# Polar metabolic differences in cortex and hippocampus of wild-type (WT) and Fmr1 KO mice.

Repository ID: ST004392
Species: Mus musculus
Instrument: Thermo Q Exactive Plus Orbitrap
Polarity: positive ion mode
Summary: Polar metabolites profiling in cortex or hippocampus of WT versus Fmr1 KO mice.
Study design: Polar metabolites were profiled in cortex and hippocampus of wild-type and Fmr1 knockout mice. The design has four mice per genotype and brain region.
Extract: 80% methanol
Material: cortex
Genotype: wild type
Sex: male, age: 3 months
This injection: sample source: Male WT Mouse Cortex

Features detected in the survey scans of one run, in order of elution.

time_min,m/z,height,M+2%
10.70,212.091,1.8e5,-
10.70,428.275,6.7e4,-
10.72,301.152,1.3e5,-
10.72,373.322,6.9e4,-
10.75,233.059,5.9e4,-
10.75,141.091,5.7e4,-
10.75,83.086,5.6e4,-
10.77,200.201,1.3e5,-
10.77,172.116,9.5e4,-
10.77,156.102,5.5e4,-
10.79,95.061,9.5e4,-
10.79,934.219,8.2e4,-
10.79,171.138,7.9e4,-
10.82,146.165,1.9e5,-
10.82,932.775,1.2e5,-
10.82,932.999,8.4e4,-
10.84,635.141,5.5e5,11
10.84,238.038,3.1e5,-
10.84,308.082,2.1e5,-
10.84,651.115,9.5e4,-
10.84,669.078,9.0e4,-
10.84,112.112,7.9e4,-
10.84,324.217,7.8e4,-
10.84,259.092,7.5e4,-
10.87,484.117,1.3e5,-
10.87,310.096,6.1e4,-
10.87,279.102,5.9e4,-
10.87,129.139,5.8e4,-
10.89,416.373,3.5e5,-
10.89,70.066,1.0e5,-
10.89,124.087,8.3e4,-
10.89,286.958,8.1e4,-
10.89,76.076,7.6e4,-
10.89,316.285,6.0e4,-
10.89,590.089,5.7e4,-
10.92,134.045,4.2e5,-
10.92,120.102,8.3e4,-
10.92,241.155,7.4e4,-
10.92,161.096,5.0e4,-
10.94,375.224,1.5e5,-
10.97,188.116,2.6e5,-
10.99,249.072,2.5e5,-
10.99,125.038,6.3e4,-
11.01,245.077,3.7e5,-
11.01,298.187,3.1e5,-
11.01,103.087,1.3e5,-
11.01,259.021,1.0e5,-
11.01,118.123,7.8e4,-
11.01,286.238,5.5e4,-
11.04,266.966,1.2e5,-
11.06,466.014,2.9e5,-
11.06,887.052,1.3e5,-
11.06,127.039,1.1e5,-
11.09,152.057,3.7e5,-
11.09,338.030,3.4e5,-
11.09,985.997,1.2e5,-
11.09,225.016,1.1e5,-
11.09,931.935,9.1e4,-
11.09,159.100,6.3e4,-
11.11,987.526,2.7e5,-
11.11,989.937,2.4e5,-
11.11,884.367,1.8e5,-
11.11,985.816,1.2e5,-
11.11,89.060,6.9e4,-
11.14,883.945,2.1e5,-
11.14,990.174,1.5e5,-
11.14,988.174,1.3e5,-
11.14,987.232,8.9e4,-
11.14,932.495,8.8e4,-
11.16,934.940,3.3e5,-
11.16,934.276,3.0e5,-
11.16,989.878,1.8e5,-
11.16,840.300,1.7e5,-
11.16,886.000,1.3e5,-
11.16,986.174,1.0e5,-
11.16,984.171,9.7e4,-
11.18,986.054,2.2e5,-
11.18,989.701,1.8e5,-
11.18,256.030,1.4e5,-
11.18,991.234,1.1e5,-
11.18,929.831,1.0e5,-
11.18,109.862,9.4e4,-
11.18,883.521,8.5e4,-
11.18,984.351,7.0e4,-
11.18,107.071,5.6e4,-
11.21,932.887,3.7e5,-
11.21,987.643,3.5e5,-
11.21,932.831,3.0e5,-
11.21,989.819,2.9e5,-
11.21,840.750,2.3e5,-
11.21,883.630,2.3e5,-
11.21,932.608,2.2e5,-
11.21,935.108,2.0e5,-
11.21,931.219,2.0e5,-
11.21,885.102,2.0e5,-
11.21,360.069,1.9e5,-
11.21,933.163,1.8e5,-
11.21,839.696,1.7e5,-
11.21,934.330,1.6e5,-
11.21,931.385,1.6e5,-
11.21,991.174,1.5e5,-
11.21,839.599,1.4e5,-
11.21,800.381,1.4e5,-
11.21,800.333,1.2e5,-
11.21,109.843,1.2e5,-
11.21,885.629,1.2e5,-
11.21,109.849,1.1e5,-
11.21,935.716,1.1e5,-
11.21,990.521,1.1e5,-
11.21,985.343,7.9e4,-
11.23,884.525,5.4e5,-
11.23,934.165,5.2e5,-
11.23,884.947,5.2e5,-
11.23,933.442,5.1e5,-
11.23,885.000,4.4e5,-
11.23,987.761,3.4e5,-
11.23,840.400,3.3e5,-
11.23,987.702,3.3e5,-
11.23,987.583,3.3e5,-
11.23,840.600,3.0e5,-
11.23,932.721,2.9e5,-
11.23,800.571,2.3e5,-
11.23,989.233,2.1e5,-
11.23,884.052,2.1e5,-
11.23,935.882,1.9e5,-
11.23,988.057,1.9e5,-
11.23,991.054,1.8e5,-
11.23,986.231,1.7e5,-
11.23,883.734,1.7e5,-
11.23,930.497,1.5e5,-
11.23,990.937,1.4e5,-
11.23,884.315,1.4e5,-
11.23,886.733,1.2e5,-
11.23,103.746,1.2e5,-
11.23,985.403,1.1e5,-
11.23,103.740,1.1e5,-
11.23,931.719,1.1e5,-
11.23,929.550,1.0e5,-
11.23,103.753,9.6e4,-
11.23,885.209,7.5e4,-
11.23,627.201,7.0e4,-
11.23,103.734,6.9e4,-
11.26,988.291,4.1e5,-
11.26,840.349,3.5e5,-
11.26,840.649,3.4e5,-
11.26,883.682,3.2e5,-
11.26,932.664,2.8e5,-
11.26,885.052,2.8e5,-
11.26,989.172,2.8e5,-
11.26,987.819,2.3e5,-
11.26,883.894,2.2e5,-
11.26,989.760,2.2e5,-
11.26,883.841,2.0e5,-
11.26,933.053,2.0e5,-
11.26,886.629,1.8e5,-
11.26,800.523,1.7e5,-
11.26,988.113,1.7e5,-
11.26,931.276,1.6e5,-
11.26,935.996,1.5e5,-
11.26,985.643,1.4e5,-
11.26,984.999,1.3e5,-
11.26,930.607,1.3e5,-
11.26,109.856,1.2e5,-
11.26,986.938,1.1e5,-
11.26,109.836,1.1e5,-
11.26,987.170,1.0e5,-
11.26,882.948,9.4e4,-
11.26,109.829,9.3e4,-
11.26,932.106,9.2e4,-
11.26,230.990,7.6e4,-
11.28,840.499,4.2e5,-
11.28,97.992,1.8e5,-
11.28,935.606,1.6e5,-
11.28,886.680,1.6e5,-
11.28,931.329,1.5e5,-
11.28,990.817,1.4e5,-
11.28,935.218,1.4e5,-
11.28,236.998,8.6e4,-
11.28,933.275,8.0e4,-
11.28,103.771,7.4e4,-
11.31,989.056,5.8e5,-
11.31,933.498,5.5e5,-
11.31,932.943,3.4e5,-
11.31,800.430,1.7e5,-
11.31,840.249,1.7e5,-
11.31,990.232,1.7e5,-
11.31,839.446,8.9e4,-
11.31,103.759,8.9e4,-
11.31,319.198,6.3e4,-
11.33,934.109,5.7e5,-
11.33,884.419,3.8e5,-
11.33,987.465,3.6e5,-
11.33,935.052,3.3e5,-
11.33,840.700,2.8e5,-
11.33,936.165,1.9e5,-
11.33,986.112,1.7e5,-
11.33,883.577,1.6e5,-
11.33,800.474,1.5e5,-
11.33,932.052,1.4e5,-
11.33,933.219,1.4e5,-
11.33,885.262,1.3e5,-
11.33,885.576,1.2e5,-
11.33,840.799,1.1e5,-
11.33,406.145,1.0e5,-
11.33,985.170,9.9e4,-
11.33,886.891,9.8e4,-
11.33,986.997,9.5e4,-
11.33,931.884,9.3e4,-
11.33,233.149,9.1e4,-
11.33,989.465,7.7e4,-
11.33,991.470,7.2e4,-
11.35,840.549,3.9e5,-
11.35,989.115,3.3e5,-
11.35,606.084,2.7e5,-
11.35,930.550,2.5e5,-
11.35,988.231,2.4e5,-
11.35,883.786,2.2e5,-
11.35,985.053,2.2e5,-
11.35,986.287,2.0e5,-
11.35,987.349,1.9e5,-
11.35,934.385,1.9e5,-
11.35,930.437,1.7e5,-
11.35,887.105,1.2e5,-
11.35,934.719,1.0e5,-
11.35,144.138,8.7e4,-
11.38,884.472,5.6e5,-
11.38,840.449,3.5e5,-
11.38,987.406,3.0e5,-
11.38,130.086,2.8e5,-
11.38,987.997,2.8e5,-
11.38,985.937,2.3e5,-
11.38,929.715,2.1e5,-
11.38,934.829,1.9e5,-
11.38,84.081,1.9e5,-
11.38,987.938,1.8e5,-
11.38,985.759,1.8e5,-
11.38,330.073,1.7e5,-
11.38,527.034,1.3e5,-
11.38,103.765,1.1e5,-
11.38,109.869,7.2e4,-
11.38,252.073,6.0e4,-
11.40,989.290,2.0e5,-
11.40,486.063,1.3e5,-
11.40,936.053,1.3e5,-
11.40,284.043,8.2e4,-
11.43,935.829,1.5e5,-
11.45,764.724,2.4e5,-
11.48,653.001,4.2e5,-
11.48,653.029,2.9e5,-
11.48,936.108,2.1e5,-
11.50,693.718,5.8e5,-
11.50,652.912,5.4e5,-
11.50,822.073,3.6e5,-
11.50,964.691,3.5e5,-
11.50,821.997,3.4e5,-
11.50,964.604,3.0e5,-
11.50,887.675,3.0e5,-
11.50,792.926,3.0e5,-
11.50,765.652,2.4e5,-
11.52,792.568,5.6e5,-
11.52,739.732,5.4e5,-
11.52,672.637,5.1e5,-
11.52,672.818,5.0e5,-
11.52,740.033,4.7e5,-
11.52,715.805,4.7e5,-
11.52,672.606,4.6e5,-
11.52,765.517,4.4e5,-
11.52,693.530,4.0e5,-
11.52,716.226,3.9e5,-
11.52,821.884,3.9e5,-
11.52,716.160,3.9e5,-
11.52,765.482,3.5e5,-
11.52,924.581,3.3e5,-
11.52,887.596,3.2e5,-
11.52,652.824,3.2e5,-
11.52,924.452,3.0e5,-
11.52,924.662,2.7e5,-
11.52,652.852,2.5e5,-
11.52,964.778,2.5e5,-
11.52,887.516,2.4e5,-
11.52,739.333,2.3e5,-
11.52,693.968,2.3e5,-
11.52,218.150,2.1e5,-
11.52,739.130,2.1e5,-
11.52,191.139,1.9e5,-
11.55,715.935,5.8e5,-
11.55,821.850,5.4e5,-
11.55,821.922,5.2e5,-
11.55,792.533,4.9e5,-
11.55,924.537,4.2e5,-
11.55,821.812,4.1e5,-
11.55,765.170,4.0e5,-
11.55,716.192,4.0e5,-
11.55,887.556,4.0e5,-
11.55,853.458,3.9e5,-
11.55,924.621,3.9e5,-
11.55,853.384,3.6e5,-
11.55,652.942,3.6e5,-
11.55,887.639,3.3e5,-
11.55,693.061,3.1e5,-
11.55,765.102,3.0e5,-
11.55,693.874,2.9e5,-
11.55,887.717,2.6e5,-
11.55,715.451,2.3e5,-
11.55,672.849,2.1e5,-
11.55,853.730,2.1e5,-
11.55,792.856,1.9e5,-
11.55,675.181,1.8e5,-
11.55,764.689,1.6e5,-
11.55,924.412,1.5e5,-
11.55,276.155,1.4e5,-
11.57,716.129,5.3e5,-
11.57,792.497,4.6e5,-
11.57,672.788,4.5e5,-
11.57,693.091,4.1e5,-
11.57,696.124,4.0e5,-
11.57,792.463,3.9e5,-
11.57,853.536,3.9e5,-
11.57,887.475,3.4e5,-
11.57,742.530,3.2e5,-
11.57,739.197,3.1e5,-
11.57,742.464,3.0e5,-
11.57,821.775,2.7e5,-
11.57,634.315,2.5e5,-
11.57,739.165,2.5e5,-
11.57,792.423,2.3e5,-
11.57,739.396,1.9e5,-
11.57,672.214,1.8e5,-
11.60,716.096,5.6e5,-
11.60,716.031,5.2e5,-
11.60,715.869,4.8e5,-
11.60,765.205,4.8e5,-
11.60,652.971,3.6e5,-
11.60,924.496,3.5e5,-
11.60,740.065,2.6e5,-
11.60,716.773,2.5e5,-
11.62,116.071,5.3e5,-
11.62,739.698,5.2e5,-
11.62,693.561,5.0e5,-
11.62,853.498,3.8e5,-
11.62,853.418,3.6e5,-
11.62,693.845,3.1e5,-
11.62,696.281,3.0e5,-
11.62,964.733,3.0e5,-
11.62,764.824,2.9e5,-
11.62,924.706,2.9e5,-
11.62,675.058,2.6e5,-
11.62,715.386,2.5e5,-
11.62,424.102,2.5e5,-
11.62,768.170,2.2e5,-
11.62,964.558,2.1e5,-
11.62,764.754,1.8e5,-
11.62,739.632,1.7e5,-
11.62,696.090,1.7e5,-
11.62,634.342,1.5e5,-
11.62,821.408,1.4e5,-
11.64,792.784,4.3e5,-
11.64,742.430,3.9e5,-
11.64,768.032,3.8e5,-
11.64,742.564,3.5e5,-
11.64,718.676,2.1e5,-
11.67,742.598,4.5e5,-
11.67,133.097,4.4e5,-
11.67,653.087,4.2e5,-
11.67,718.578,3.9e5,-
11.67,672.697,3.6e5,-
11.67,693.812,3.1e5,-
11.67,739.663,3.0e5,-
11.67,768.135,2.9e5,-
11.67,764.790,1.6e5,-
11.67,340.063,1.4e5,-
11.67,718.481,1.4e5,-
11.69,840.500,4.8e5,-
11.69,739.297,2.7e5,-
11.69,696.216,2.3e5,-
11.69,696.340,2.3e5,-
11.69,742.698,2.0e5,-
11.69,718.710,1.8e5,-
11.69,695.094,1.6e5,-
11.69,406.145,1.6e5,-
11.72,821.961,4.5e5,-
11.72,362.985,4.4e5,-
11.72,672.848,2.2e5,-
11.72,884.998,2.0e5,-
11.72,115.087,1.7e5,-
11.72,418.980,1.1e5,-
11.72,386.061,8.9e4,-
11.74,322.993,3.2e5,-
11.77,693.843,2.2e5,-
11.77,766.067,1.8e5,-
11.77,853.348,1.4e5,-
11.77,989.704,1.2e5,-
11.79,340.019,2.1e5,-
11.79,652.999,1.4e5,-
11.81,840.447,1.9e5,-
11.81,840.299,1.2e5,-
11.84,821.924,1.6e5,-
11.84,934.883,1.5e5,-
11.86,739.698,3.7e5,-
11.86,693.469,1.5e5,-
